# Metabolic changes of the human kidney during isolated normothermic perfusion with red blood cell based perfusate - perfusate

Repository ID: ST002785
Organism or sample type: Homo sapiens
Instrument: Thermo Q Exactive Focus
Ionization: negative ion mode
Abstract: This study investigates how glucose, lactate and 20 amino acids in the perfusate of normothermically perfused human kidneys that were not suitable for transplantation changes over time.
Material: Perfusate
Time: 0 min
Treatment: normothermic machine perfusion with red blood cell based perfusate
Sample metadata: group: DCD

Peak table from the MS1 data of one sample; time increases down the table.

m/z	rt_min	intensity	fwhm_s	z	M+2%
263.103	7.74	6.8e4	13	-	-
119.000	7.75	3.6e4	11	-	-
71.014	7.76	2.6e5	5	-	-
102.028	7.76	3.8e4	38	-	-
125.024	7.77	5.8e4	51	-	-
243.055	7.78	3.1e5	54	-	-
153.017	7.78	7.5e4	49	-	-
366.163	7.78	6.9e4	32	-	-
214.047	7.79	4.8e4	137	-	-
264.072	7.82	2.3e5	40	-	-
443.109	7.82	8.7e4	15	1	-
205.052	7.82	5.3e4	48	-	-
153.992	7.82	4.5e4	271	-	-
185.093	7.83	8.0e4	49	-	-
131.035	7.86	1.8e5	58	-	-
224.073	7.86	1.2e5	49	-	-
261.059	7.86	8.3e4	45	-	-
360.122	7.86	8.0e4	29	-	-
241.082	7.88	1.0e5	28	-	-
159.939	7.88	1.0e5	117	-	-
158.910	7.88	3.4e4	40	-	-
149.045	7.89	1.7e5	59	-	-
181.136	7.89	5.0e4	9	-	-
216.981	7.90	1.0e5	15	-	-
247.124	7.90	4.0e4	39	-	-
321.080	7.91	1.5e5	41	-	-
356.098	7.91	5.4e4	14	-	-
448.131	7.91	4.0e4	40	-	-
71.014	7.92	2.7e5	4	-	-
370.124	7.93	2.2e5	43	-	-
144.038	7.93	4.4e4	53	-	-
84.009	7.94	3.0e5	72	-	-
376.164	7.94	1.1e5	38	-	-
124.066	7.94	6.3e4	52	-	-
170.046	7.94	5.9e4	18	-	-
125.900	7.95	3.7e4	4	-	-
167.083	7.96	4.5e4	52	-	-
114.028	7.96	3.7e4	47	-	-
119.070	7.98	3.3e4	3	-	-
125.900	7.98	4.4e4	2	-	-
347.083	7.99	4.7e4	11	-	-
166.013	8.00	8.8e4	14	-	-
160.935	8.01	2.0e5	124	-	-
335.049	8.01	1.2e5	9	1	-
181.137	8.01	6.8e4	6	-	-
119.069	8.01	3.8e4	11	-	-
230.016	8.01	1.1e5	13	-	-
270.091	8.01	5.7e4	96	-	-
125.900	8.01	4.4e4	3	-	-
71.014	8.02	2.6e5	1	-	-
251.998	8.02	4.9e4	15	-	-
119.001	8.03	3.7e4	11	-	-
249.024	8.03	3.5e4	12	-	-
362.138	8.04	3.7e4	26	-	-
169.025	8.04	4.8e4	17	-	-
266.946	8.04	4.7e4	12	-	-
344.134	8.05	6.3e4	23	-	-
168.018	8.05	5.6e4	12	-	-
133.031	8.05	3.4e4	23	-	-
71.014	8.05	2.4e5	4	-	-
182.032	8.05	2.0e5	17	-	-
165.005	8.05	1.7e5	18	-	-
349.099	8.05	1.6e5	14	-	-
229.144	8.05	1.5e5	8	-	-
218.103	8.07	1.1e5	11	-	-
125.900	8.07	6.4e4	4	-	-
255.072	8.07	3.7e4	21	-	-
361.134	8.08	2.6e5	32	-	-
181.005	8.08	6.9e4	2	-	-
147.946	8.08	4.0e4	63	-	-
123.902	8.10	1.4e5	72	-	-
85.029	8.10	7.8e4	61	-	-
125.900	8.10	5.3e4	3	-	-
118.927	8.10	4.2e4	139	-	-
149.097	8.11	1.1e5	18	-	-
324.072	8.11	7.5e4	13	-	-
272.107	8.11	6.3e4	22	-	-
257.087	8.11	3.9e4	15	-	-
75.009	8.12	1.3e5	29	-	-
239.030	8.12	5.4e4	43	-	-
207.068	8.13	9.2e4	38	-	-
181.008	8.13	7.2e4	4	-	-
299.007	8.14	1.2e5	38	-	-
203.053	8.14	2.0e5	38	-	-
156.912	8.14	5.7e4	85	-	-
125.900	8.15	4.9e4	6	-	-
346.150	8.16	9.2e4	28	-	-
323.095	8.17	1.3e5	27	-	-
279.098	8.17	4.7e4	6	-	-
72.993	8.17	3.9e4	46	-	-
263.074	8.18	1.9e5	29	-	-
363.150	8.19	2.8e5	21	1	-
306.993	8.19	6.9e4	54	-	-
338.118	8.19	6.1e4	6	-	-
119.000	8.19	3.9e4	15	-	-
171.041	8.20	7.8e4	6	-	-
285.056	8.20	3.8e4	19	-	-
71.014	8.20	2.2e5	4	-	-
160.061	8.20	6.4e4	18	-	-
125.900	8.21	4.7e4	5	-	-
116.035	8.22	4.9e4	15	-	-
468.157	8.23	6.1e4	34	-	-
115.003	8.23	3.4e4	58	-	-
164.064	8.24	3.4e4	23	-	-
246.071	8.25	1.6e5	36	-	-
326.108	8.25	5.0e4	12	-	-
279.089	8.25	2.7e5	40	-	-
328.124	8.25	2.3e5	10	-	-
229.119	8.25	1.7e5	11	-	-
278.092	8.25	7.2e4	39	-	-
399.127	8.25	5.2e4	27	-	-
249.061	8.25	4.2e4	7	-	-
450.146	8.25	3.4e4	9	-	-
332.095	8.28	5.5e4	7	-	-
169.087	8.28	3.6e4	7	-	-
329.128	8.28	3.3e4	11	-	-
84.009	8.29	2.4e5	45	-	-
373.141	8.29	1.8e5	23	-	-
213.012	8.29	9.8e4	7	-	-
125.900	8.29	3.8e4	2	-	-
184.079	8.29	3.5e4	22	-	-
243.097	8.30	7.2e4	28	-	-
129.032	8.30	4.2e4	10	-	-
150.017	8.30	3.8e4	8	-	-
315.142	8.30	5.8e4	8	-	-
119.001	8.30	3.3e4	6	-	-
279.059	8.31	9.3e4	5	-	-
280.092	8.31	3.6e4	21	-	-
178.944	8.31	3.5e4	27	-	-
210.038	8.31	1.8e5	8	-	-
415.121	8.31	1.3e5	8	-	-
185.993	8.32	7.1e4	6	-	-
209.064	8.32	4.1e4	18	-	-
71.014	8.32	1.8e5	5	-	-
228.080	8.34	3.4e4	19	-	-
181.008	8.35	7.2e4	4	-	-
181.138	8.35	6.8e4	10	-	-
383.134	8.36	7.4e4	7	1	-
375.058	8.38	5.5e4	36	-	-
310.150	8.38	7.9e4	25	-	-
215.129	8.38	6.6e4	9	-	-
127.076	8.39	6.3e4	9	-	-
181.005	8.39	6.2e4	6	-	-
327.091	8.40	5.3e4	11	-	-
141.067	8.41	1.7e5	11	-	-
326.088	8.42	2.8e5	8	-	-
71.014	8.42	1.2e5	7	-	-
285.082	8.42	6.9e4	12	-	-
281.997	8.42	5.0e4	9	-	-
472.142	8.42	4.7e4	8	-	-
365.120	8.43	1.5e5	8	1	-
312.166	8.43	9.0e4	32	-	-
119.000	8.43	3.7e4	7	-	-
284.982	8.43	6.2e4	7	-	-
267.060	8.43	5.8e4	7	-	-
432.136	8.43	4.6e4	31	-	-
165.075	8.44	1.6e5	28	-	-
125.900	8.45	4.8e4	12	-	-
105.019	8.46	9.2e4	18	-	-
144.066	8.47	7.1e4	26	-	-
138.860	8.50	4.6e4	130	-	-
181.135	8.50	4.1e4	3	-	-
287.082	8.51	6.2e4	23	-	-
284.049	8.52	9.8e4	56	-	-
119.000	8.53	3.6e4	8	-	-
348.040	8.54	3.6e4	23	-	-
287.081	8.54	5.6e4	5	-	-
173.045	8.54	5.4e4	12	-	-
191.031	8.55	3.7e4	9	-	-
162.893	8.57	3.8e4	57	-	-
223.061	8.58	1.7e5	24	1	-
411.109	8.58	6.6e4	25	-	-
212.090	8.58	6.5e4	14	-	-
305.100	8.59	5.4e4	14	-	-
346.993	8.62	4.8e4	8	-	-
155.874	8.62	5.3e4	89	-	-
187.072	8.64	1.5e5	19	-	-
226.075	8.65	4.9e4	15	-	-
171.077	8.68	6.1e4	29	-	-
125.900	8.69	3.8e4	10	-	-
140.986	8.69	8.7e4	37	-	-
180.956	8.69	3.9e4	76	-	-
119.000	8.73	3.4e4	8	-	-
270.034	8.73	7.3e4	9	-	-
488.159	8.74	4.7e4	23	-	-
287.081	8.75	8.9e4	23	-	-
125.900	8.79	4.7e4	8	-	-
201.113	8.85	9.6e4	15	-	-
125.900	8.86	3.9e4	9	-	-
240.870	8.87	3.3e4	67	-	-
399.129	8.87	3.3e4	15	-	-
140.986	8.89	8.5e4	5	-	-
227.960	8.92	9.0e4	13	-	-
176.983	8.92	7.2e4	98	-	-
311.117	8.92	3.6e4	12	-	-
362.016	8.94	3.7e4	16	-	-
137.035	8.94	7.9e4	193	-	-
310.114	8.98	2.5e5	13	-	-
308.098	8.98	1.4e5	13	-	-
191.031	8.98	4.0e4	13	-	-
